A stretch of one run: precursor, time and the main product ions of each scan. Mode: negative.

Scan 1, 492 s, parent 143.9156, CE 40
mz:117.0211 I:233; mz:99.9259 I:1000; mz:90.0097 I:110; mz:61.9882 I:419

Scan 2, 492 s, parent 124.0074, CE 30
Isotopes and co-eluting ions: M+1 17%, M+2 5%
mz:124.0074 I:1000; mz:79.9571 I:245; mz:79.9524 I:51

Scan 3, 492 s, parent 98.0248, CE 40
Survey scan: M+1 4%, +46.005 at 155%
mz:98.0247 I:1000; mz:96.5159 I:91; mz:53.7810 I:86

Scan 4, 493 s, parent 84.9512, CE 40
mz:85.0295 I:97; mz:85.0043 I:557; mz:84.9906 I:1000; mz:84.9512 I:387

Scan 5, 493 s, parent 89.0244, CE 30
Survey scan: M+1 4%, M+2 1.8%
mz:89.0245 I:1000; mz:71.0138 I:28

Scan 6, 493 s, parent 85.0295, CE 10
mz:85.0295 I:202; mz:85.0043 I:847; mz:84.9906 I:1000; mz:84.9512 I:410

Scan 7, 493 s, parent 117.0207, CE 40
mz:117.0206 I:106; mz:99.9258 I:1000

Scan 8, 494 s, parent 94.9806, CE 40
mz:94.9805 I:652; mz:90.8729 I:90; mz:76.9699 I:1000; mz:74.9388 I:91

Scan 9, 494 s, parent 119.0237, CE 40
mz:101.9239 I:1000; mz:101.0066 I:101; mz:99.9261 I:125; mz:94.9806 I:142; mz:93.0209 I:176; mz:92.0130 I:131; mz:76.9700 I:783; mz:66.0097 I:547

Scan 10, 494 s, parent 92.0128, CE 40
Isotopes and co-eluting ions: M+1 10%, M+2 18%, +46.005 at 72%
mz:87.9646 I:204; mz:66.0098 I:1000; mz:65.0146 I:641

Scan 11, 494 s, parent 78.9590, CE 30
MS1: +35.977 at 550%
mz:79.0179 I:101; mz:78.9592 I:1000; mz:78.9190 I:225

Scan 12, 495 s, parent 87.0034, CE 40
mz:87.0034 I:1000; mz:54.2059 I:57; mz:53.4197 I:56; mz:53.0189 I:55

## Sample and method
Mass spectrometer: Thermo Orbitrap Exploris 120
Run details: run type: pooled QC; chromatography: HILIC; Premier ZHILIC column (2.1 × 100 mm, 1.7 μm); material: Colon
Dataset: In Vivo Metabolic Flux Analysis of Glycolysis and the Pentose Phosphate Pathway Using U-¹³C-Glucose Stable Isotope Tracing
